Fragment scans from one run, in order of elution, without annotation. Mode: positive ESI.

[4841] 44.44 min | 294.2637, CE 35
m/e | Rel. Int.
173.1247 | 27
249.0285 | 1000
250.0291 | 74

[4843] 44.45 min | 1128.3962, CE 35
m/e | Rel. Int.
628.8954 | 216
643.6357 | 281
664.8864 | 222
701.3506 | 209
750.9667 | 646
778.9601 | 241
797.0452 | 441
802.7183 | 398
814.8915 | 359
946.2506 | 344
947.3564 | 323
964.1195 | 553
965.3203 | 656
966.2701 | 291
996.9462 | 205
1008.9313 | 367
1027.2228 | 272
1044.5374 | 270
1045.2339 | 767
1062.2518 | 239
1072.7698 | 213
1074.1812 | 280
1075.0857 | 1000
1076.1404 | 437
1091.9564 | 876
1108.2731 | 685
1109.2823 | 395
1110.3834 | 578

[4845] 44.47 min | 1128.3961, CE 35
m/e | Rel. Int.
472.9316 | 158
489.1813 | 227
643.6019 | 228
665.0735 | 244
676.9906 | 159
743.0591 | 181
750.9777 | 342
766.9660 | 154
773.1428 | 173
784.3047 | 191
796.7676 | 176
896.8772 | 264
964.3726 | 465
965.3308 | 199
991.2445 | 241
1009.4246 | 169
1014.9524 | 245
1026.4899 | 277
1027.2328 | 176
1044.5729 | 281
1045.2365 | 531
1056.9799 | 203
1074.2909 | 165
1075.0425 | 1000
1092.4155 | 659
1108.1809 | 234
1109.4828 | 182
1110.3972 | 282

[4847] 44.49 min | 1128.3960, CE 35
m/e | Rel. Int.
485.1230 | 137
489.0483 | 197
503.3750 | 180
643.3207 | 236
664.7467 | 135
677.1617 | 237
750.7526 | 250
761.0417 | 208
773.2588 | 128
778.9724 | 255
785.2709 | 136
797.1265 | 302
896.6638 | 192
964.1428 | 249
965.2307 | 323
1008.8898 | 178
1014.9707 | 151
1026.9232 | 203
1044.9264 | 1000
1062.7942 | 150
1074.8921 | 978
1090.0619 | 124
1091.4722 | 249
1092.4196 | 368
1101.4048 | 143
1108.2180 | 175
1109.2327 | 237
1110.0330 | 200

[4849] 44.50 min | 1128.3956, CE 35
m/e | Rel. Int.
459.0694 | 171
485.1945 | 189
489.2797 | 407
503.1296 | 202
643.4401 | 169
644.3838 | 159
750.9045 | 412
767.0278 | 158
784.7104 | 216
791.5431 | 185
797.1812 | 264
803.3286 | 160
809.0540 | 164
814.9596 | 258
827.1547 | 210
964.2678 | 241
965.2834 | 159
1027.0350 | 342
1044.6835 | 243
1045.3094 | 394
1062.4526 | 258
1074.2236 | 224
1075.1241 | 1000
1091.8552 | 402
1092.5858 | 504
1108.3513 | 256
1109.2841 | 220
1110.3567 | 294

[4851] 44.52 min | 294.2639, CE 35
m/e | Rel. Int.
172.9580 | 22
249.0061 | 1000
250.0339 | 84

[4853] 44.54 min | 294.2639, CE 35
m/e | Rel. Int.
173.0965 | 27
249.0134 | 1000
250.0441 | 81

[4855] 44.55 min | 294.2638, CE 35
m/e | Rel. Int.
172.9715 | 23
249.0216 | 1000
250.0412 | 82

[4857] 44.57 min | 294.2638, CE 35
m/e | Rel. Int.
173.0342 | 22
249.0049 | 1000
249.9779 | 84

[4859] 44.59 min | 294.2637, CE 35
m/e | Rel. Int.
173.0643 | 27
249.0083 | 1000
250.1246 | 89

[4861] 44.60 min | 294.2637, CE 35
m/e | Rel. Int.
172.9542 | 22
249.0538 | 1000
250.0575 | 84

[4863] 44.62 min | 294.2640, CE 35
m/e | Rel. Int.
249.0551 | 1000
250.0676 | 99

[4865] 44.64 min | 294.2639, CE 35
m/e | Rel. Int.
173.0938 | 25
248.9994 | 1000
250.0654 | 75

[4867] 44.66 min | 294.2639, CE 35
m/e | Rel. Int.
173.0800 | 29
249.0521 | 1000
250.0643 | 78

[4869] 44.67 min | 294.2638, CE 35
m/e | Rel. Int.
172.9816 | 23
249.0553 | 1000
250.1584 | 71

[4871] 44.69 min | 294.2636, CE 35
m/e | Rel. Int.
173.0628 | 29
249.0421 | 1000
250.0901 | 96

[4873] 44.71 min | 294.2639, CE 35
m/e | Rel. Int.
173.1294 | 28
249.0515 | 1000
250.1703 | 73

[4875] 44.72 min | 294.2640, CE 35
m/e | Rel. Int.
173.1803 | 29
248.9962 | 1000
250.0286 | 94

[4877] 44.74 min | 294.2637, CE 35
m/e | Rel. Int.
173.1092 | 23
249.0384 | 1000
250.0903 | 54

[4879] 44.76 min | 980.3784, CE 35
m/e | Rel. Int.
311.1619 | 90
321.0865 | 52
323.2007 | 98
325.0886 | 72
340.9565 | 73
356.9994 | 85
367.1281 | 48
559.0864 | 95
569.3130 | 45
573.2595 | 47
587.2770 | 99
601.1873 | 52
605.0636 | 298
631.0489 | 52
655.2001 | 44
666.5070 | 73
667.2094 | 239
685.1065 | 60
697.0781 | 93
816.1804 | 63
878.9706 | 61
897.0099 | 79
914.4271 | 48
915.1434 | 224
944.0656 | 101
944.8849 | 1000
960.2241 | 58
961.4906 | 50

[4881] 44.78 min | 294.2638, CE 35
m/e | Rel. Int.
173.0090 | 24
249.0497 | 1000
250.1222 | 56

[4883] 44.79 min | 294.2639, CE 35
m/e | Rel. Int.
173.0972 | 23
248.9923 | 1000
250.0905 | 81

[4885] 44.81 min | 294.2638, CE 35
m/e | Rel. Int.
173.0067 | 27
249.0705 | 1000
250.0894 | 103

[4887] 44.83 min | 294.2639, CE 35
m/e | Rel. Int.
173.0339 | 24
249.0310 | 1000
250.0185 | 79

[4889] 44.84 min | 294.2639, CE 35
m/e | Rel. Int.
172.9728 | 21
249.0516 | 1000
250.0969 | 69

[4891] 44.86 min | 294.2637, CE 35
m/e | Rel. Int.
173.0650 | 26
249.0024 | 1000
250.1087 | 58

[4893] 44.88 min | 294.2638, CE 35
m/e | Rel. Int.
173.1384 | 28
249.0071 | 1000
250.0095 | 57

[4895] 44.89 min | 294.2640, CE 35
m/e | Rel. Int.
173.0031 | 26
249.0139 | 1000
250.1434 | 70

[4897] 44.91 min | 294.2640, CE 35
m/e | Rel. Int.
172.9841 | 23
249.0363 | 1000
250.0943 | 68

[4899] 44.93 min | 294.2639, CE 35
m/e | Rel. Int.
173.0774 | 27
249.0331 | 1000
250.0125 | 103

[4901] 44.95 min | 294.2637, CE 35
m/e | Rel. Int.
173.1618 | 28
248.9975 | 1000
250.0835 | 78

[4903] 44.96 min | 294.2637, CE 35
m/e | Rel. Int.
173.0284 | 25
248.9812 | 1000
250.0080 | 104

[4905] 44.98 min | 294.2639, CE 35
m/e | Rel. Int.
249.0509 | 1000
250.1303 | 86

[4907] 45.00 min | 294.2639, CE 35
m/e | Rel. Int.
173.1013 | 26
249.0111 | 1000
249.9725 | 51

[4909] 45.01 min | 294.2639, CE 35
m/e | Rel. Int.
173.0443 | 22
249.0176 | 1000
250.1486 | 88

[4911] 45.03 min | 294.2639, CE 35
m/e | Rel. Int.
173.1222 | 28
249.0184 | 1000
250.0053 | 105

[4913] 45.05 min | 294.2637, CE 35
m/e | Rel. Int.
173.0415 | 22
248.9997 | 1000
250.0013 | 95

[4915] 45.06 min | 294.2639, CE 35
m/e | Rel. Int.
173.0291 | 24
248.9992 | 1000
249.9684 | 81

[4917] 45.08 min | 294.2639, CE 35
m/e | Rel. Int.
173.0381 | 22
249.0072 | 1000
249.9716 | 87

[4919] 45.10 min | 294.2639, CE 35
m/e | Rel. Int.
173.2097 | 23
249.0226 | 1000
250.0178 | 76

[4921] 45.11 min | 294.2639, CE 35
m/e | Rel. Int.
173.0161 | 21
249.0716 | 1000
250.1319 | 94

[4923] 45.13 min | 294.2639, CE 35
m/e | Rel. Int.
173.1078 | 25
248.9927 | 1000
249.9910 | 77

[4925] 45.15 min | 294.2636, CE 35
m/e | Rel. Int.
172.9924 | 26
249.0307 | 1000
250.1411 | 92

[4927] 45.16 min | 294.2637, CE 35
m/e | Rel. Int.
173.1194 | 21
249.0105 | 1000
250.0428 | 90

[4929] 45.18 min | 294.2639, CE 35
m/e | Rel. Int.
173.1594 | 24
249.0204 | 1000
250.0889 | 96

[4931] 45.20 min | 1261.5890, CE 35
m/e | Rel. Int.
423.4031 | 41
434.7841 | 31
435.4511 | 210
453.1629 | 174
470.8730 | 55
566.9717 | 43
579.1681 | 160
597.0374 | 343
611.4513 | 109
614.9628 | 461
647.1379 | 29
755.1860 | 479
761.0864 | 65
772.5598 | 142
773.3223 | 244
777.1310 | 73
790.5108 | 137
791.1677 | 410
922.8010 | 62
937.0537 | 41
952.9357 | 791
1097.3997 | 59
1098.6837 | 124
1099.3600 | 72
1115.0171 | 1000
1217.4010 | 51
1241.4238 | 51
1242.6836 | 32

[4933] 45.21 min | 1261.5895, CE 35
m/e | Rel. Int.
407.4033 | 31
423.1660 | 31
435.4348 | 137
453.2096 | 237
470.8458 | 102
471.5193 | 44
563.2913 | 34
566.7460 | 26
579.1193 | 113
581.2136 | 30
597.1730 | 447
611.2919 | 117
615.0453 | 460
646.8840 | 27
755.0959 | 365
759.0570 | 29
760.8732 | 58
772.1549 | 28
772.9597 | 403
776.9390 | 99
790.9859 | 545
936.6897 | 52
952.9038 | 813
1098.7310 | 222
1099.5334 | 27
1115.0244 | 1000
1210.6150 | 25
1243.2946 | 37

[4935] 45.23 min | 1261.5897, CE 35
m/e | Rel. Int.
407.2885 | 51
423.2642 | 47
435.3122 | 182
453.2619 | 254
471.0747 | 70
567.0594 | 48
579.0785 | 103
593.2870 | 28
597.0333 | 440
611.3080 | 81
615.1615 | 493
629.1890 | 61
647.0867 | 27
755.1307 | 571
760.9063 | 88
772.3124 | 36
773.0988 | 408
776.3477 | 32
777.2076 | 73
790.9316 | 629
923.1627 | 36
952.3998 | 137
953.0890 | 885
1080.5417 | 46
1098.3407 | 55
1098.9835 | 171
1114.3307 | 62
1115.1473 | 1000

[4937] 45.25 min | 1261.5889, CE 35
m/e | Rel. Int.
389.4269 | 29
407.3513 | 46
435.2498 | 158
453.1959 | 244
471.1660 | 95
567.2316 | 28
579.0843 | 135
597.0500 | 424
611.4080 | 98
615.1436 | 421
629.0402 | 46
754.6265 | 97
755.2390 | 477
760.9694 | 113
772.2086 | 23
773.0666 | 292
775.5240 | 25
776.6967 | 28
777.3088 | 44
790.9116 | 567
935.1486 | 28
936.8645 | 43
952.3257 | 82
952.9537 | 724
1096.9133 | 25
1098.1638 | 45
1098.9303 | 149
1115.0522 | 1000

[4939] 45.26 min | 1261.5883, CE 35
m/e | Rel. Int.
407.2382 | 51
435.1979 | 128
453.2221 | 265
471.2252 | 33
567.1229 | 54
579.0752 | 108
596.4310 | 34
597.1827 | 385
611.1870 | 73
614.4312 | 46
615.0724 | 406
629.1622 | 55
755.1941 | 479
758.9646 | 32
760.9380 | 81
772.3818 | 32
773.1213 | 330
775.4255 | 26
776.4646 | 45
777.1733 | 67
790.9683 | 599
923.1492 | 26
937.2949 | 33
952.2748 | 33
952.9523 | 810
1098.6533 | 151
1099.3215 | 73
1114.9996 | 1000

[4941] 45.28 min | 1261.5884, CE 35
m/e | Rel. Int.
407.2202 | 59
423.1994 | 53
435.3932 | 129
453.3317 | 266
471.1617 | 97
566.9017 | 29
579.1653 | 136
593.3389 | 37
597.0264 | 392
610.8015 | 40
611.4037 | 51
615.1326 | 436
629.0339 | 37
755.1911 | 542
761.1142 | 113
773.0768 | 348
775.5924 | 31
776.8508 | 92
791.0164 | 733
923.0183 | 28
934.9799 | 50
936.8584 | 46
952.4091 | 147
953.0706 | 819
1080.5217 | 38
1098.4156 | 69
1099.0973 | 167
1114.9752 | 1000

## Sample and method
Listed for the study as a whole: Lotus japonicus, blank sample
Acquired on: LTQ-FT (Thermo Fisher Scientific)
Sample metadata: tissue: flower; organism: Lotus japonicus; ecotype: MG-20
Data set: Lotus japonicus flower metabolite analysis
